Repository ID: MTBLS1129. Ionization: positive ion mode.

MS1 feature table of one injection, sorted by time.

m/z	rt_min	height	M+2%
284.889	0.05	2.2e3	-
232.924	0.07	5.4e3	-
245.917	0.07	2.3e3	-
357.079	0.08	2.4e3	-
168.562	0.08	2.8e3	-
104.008	0.08	2.6e3	-
260.922	0.08	2.0e3	-
175.965	0.09	2.3e3	-
230.886	0.09	4.2e3	-
229.139	0.09	3.3e3	-
274.965	0.09	2.4e3	-
114.962	0.09	2.3e3	-
282.907	0.09	2.1e3	-
272.933	0.10	7.1e3	-
216.083	0.10	3.5e3	-
266.882	0.10	3.3e3	-
232.927	0.10	5.6e3	-
264.900	0.11	2.2e3	-
274.961	0.12	2.1e3	-
299.043	0.12	2.2e3	-
301.072	0.13	4.0e3	-
249.918	0.13	3.0e3	-
168.565	0.13	3.5e3	-
272.933	0.14	7.4e3	-
273.951	0.14	5.3e3	-
145.005	0.14	2.4e3	-
202.999	0.14	2.2e3	-
256.954	0.15	3.1e3	-
284.889	0.16	1.9e3	-
279.913	0.16	3.2e3	-
175.967	0.16	2.2e3	-
218.974	0.18	6.1e3	-
273.955	0.18	5.3e3	-
339.067	0.18	4.4e3	-
259.987	0.18	2.5e3	-
104.011	0.18	2.2e3	-
245.917	0.18	2.0e3	-
301.077	0.18	3.7e3	-
216.086	0.18	3.4e3	-
325.916	0.19	2.7e3	-
357.077	0.19	2.5e3	-
274.961	0.20	2.5e3	-
278.024	0.20	2.5e3	-
104.006	0.20	2.4e3	-
266.878	0.21	3.6e3	-
279.910	0.21	3.3e3	-
159.557	0.21	2.4e3	-
229.142	0.22	2.8e3	-
291.927	0.22	2.0e3	-
126.990	0.22	6.0e3	-
147.033	0.22	5.4e3	-
218.974	0.23	6.2e3	-
241.976	0.23	5.9e3	-
238.064	0.23	2.2e3	-
256.951	0.24	2.7e3	-
278.027	0.24	2.2e3	-
231.904	0.25	6.9e3	-
215.089	0.25	8.4e3	-
239.962	0.26	4.6e3	-
238.068	0.26	2.2e3	-
216.947	0.26	2.0e3	-
136.063	0.26	2.0e3	-
236.999	0.27	5.9e3	-
241.979	0.27	5.8e3	-
273.951	0.27	5.2e3	-
219.896	0.27	3.1e3	-
264.897	0.27	2.0e3	-
218.971	0.28	5.9e3	-
126.987	0.28	5.4e3	-
259.987	0.29	2.4e3	-
219.153	0.29	3.1e3	-
256.954	0.29	3.1e3	-
248.894	0.29	2.1e3	-
104.009	0.29	2.0e3	-
289.927	0.30	3.8e3	-
271.916	0.30	6.2e3	-
114.963	0.30	3.4e3	-
115.960	0.30	2.7e3	-
145.954	0.30	2.2e3	-
273.955	0.31	5.4e3	-
216.086	0.31	3.3e3	-
136.058	0.31	2.2e3	-
257.975	0.31	2.9e3	-
220.166	0.32	6.7e3	-
301.074	0.32	7.0e3	-
258.127	0.32	2.6e3	-
344.872	0.33	2.0e3	-
232.927	0.33	6.2e3	-
356.848	0.33	2.0e3	-
299.895	0.34	2.2e3	-
104.104	0.34	7.9e3	-
250.080	0.34	3.7e3	-
231.904	0.35	5.6e3	-
264.897	0.35	2.0e3	-
186.952	0.35	2.0e3	-
257.975	0.36	3.1e3	-
115.958	0.37	2.9e3	-
202.011	0.37	2.8e3	-
204.887	0.37	2.1e3	-
177.006	0.38	3.9e3	-
333.046	0.38	2.1e3	-
124.084	0.38	2.0e3	-
245.917	0.38	2.4e3	-
271.913	0.40	3.8e3	-
218.974	0.41	6.6e3	-
195.962	0.41	3.6e3	-
216.083	0.41	3.4e3	-
279.910	0.41	3.3e3	-
219.896	0.42	2.4e3	-
259.987	0.42	2.2e3	-
260.925	0.42	2.0e3	-
189.005	0.42	3.4e3	-
241.979	0.43	5.7e3	-
239.966	0.43	5.0e3	-
261.898	0.43	4.3e3	-
189.961	0.43	2.8e3	-
272.933	0.43	7.2e3	-
255.010	0.43	4.9e3	-
356.059	0.43	3.5e3	-
256.954	0.43	3.3e3	-
278.024	0.43	2.6e3	-
323.091	0.43	2.5e3	-
333.041	0.43	2.4e3	-
274.965	0.43	2.0e3	-
147.037	0.44	4.5e3	-
168.562	0.44	3.1e3	-
278.027	0.44	3.0e3	-
264.900	0.44	2.1e3	-
172.952	0.44	4.7e3	-
289.922	0.44	2.7e3	-
159.560	0.44	2.7e3	-
223.987	0.44	2.2e3	-
202.995	0.45	2.4e3	-
218.971	0.46	7.0e3	-
271.913	0.46	3.5e3	-
259.991	0.46	2.3e3	-
279.910	0.46	3.4e3	-
309.936	0.46	2.3e3	-
357.073	0.46	2.1e3	-
216.086	0.47	3.2e3	-
291.927	0.47	2.5e3	-
273.951	0.47	5.4e3	-
165.546	0.47	2.0e3	-
230.886	0.48	4.1e3	-
168.562	0.48	2.9e3	-
261.895	0.48	3.6e3	-
264.897	0.48	2.2e3	-
73.530	0.49	2.0e3	-
229.139	0.49	2.9e3	-
249.918	0.50	3.0e3	-
156.961	0.50	2.3e3	-
202.995	0.51	2.4e3	-
152.999	0.52	2.1e3	-
365.360	0.52	4.7e3	-
317.052	0.52	4.5e3	-
428.007	0.52	4.3e3	-
361.866	0.52	4.1e3	-
258.943	0.52	3.4e3	-
307.905	0.53	5.4e3	-
173.928	0.53	3.6e3	-
169.977	0.53	3.3e3	-
186.955	0.53	2.1e3	-
279.910	0.53	3.5e3	-
174.050	0.53	2.1e3	-
247.894	0.54	2.3e3	-
132.903	0.54	3.2e3	-
180.945	0.54	2.2e3	-
168.024	0.55	4.1e3	-
229.143	0.55	2.9e3	-
325.913	0.55	2.8e3	-
238.068	0.55	2.1e3	-
147.034	0.55	4.5e3	-
174.991	0.55	2.8e3	-
220.166	0.56	4.6e3	-
266.878	0.56	3.5e3	-
291.927	0.56	2.2e3	-
114.965	0.56	2.1e3	-
73.532	0.56	2.1e3	-
116.106	0.56	4.1e3	-
168.568	0.56	2.8e3	-
245.917	0.56	2.2e3	-
273.951	0.57	5.6e3	-
229.139	0.57	2.6e3	-
230.886	0.59	3.7e3	-
70.012	0.59	2.7e3	-
339.067	0.59	3.6e3	-
189.008	0.59	2.6e3	-
264.897	0.59	2.3e3	-
241.979	0.60	6.2e3	-
220.169	0.60	4.9e3	-
202.015	0.60	2.5e3	-
274.965	0.60	2.4e3	-
272.933	0.61	7.8e3	-
239.966	0.61	5.1e3	-
266.882	0.61	3.5e3	-
104.009	0.61	2.5e3	-
273.955	0.62	5.6e3	-
357.076	0.62	2.3e3	-
116.052	0.62	2.1e3	-
229.142	0.63	2.7e3	-
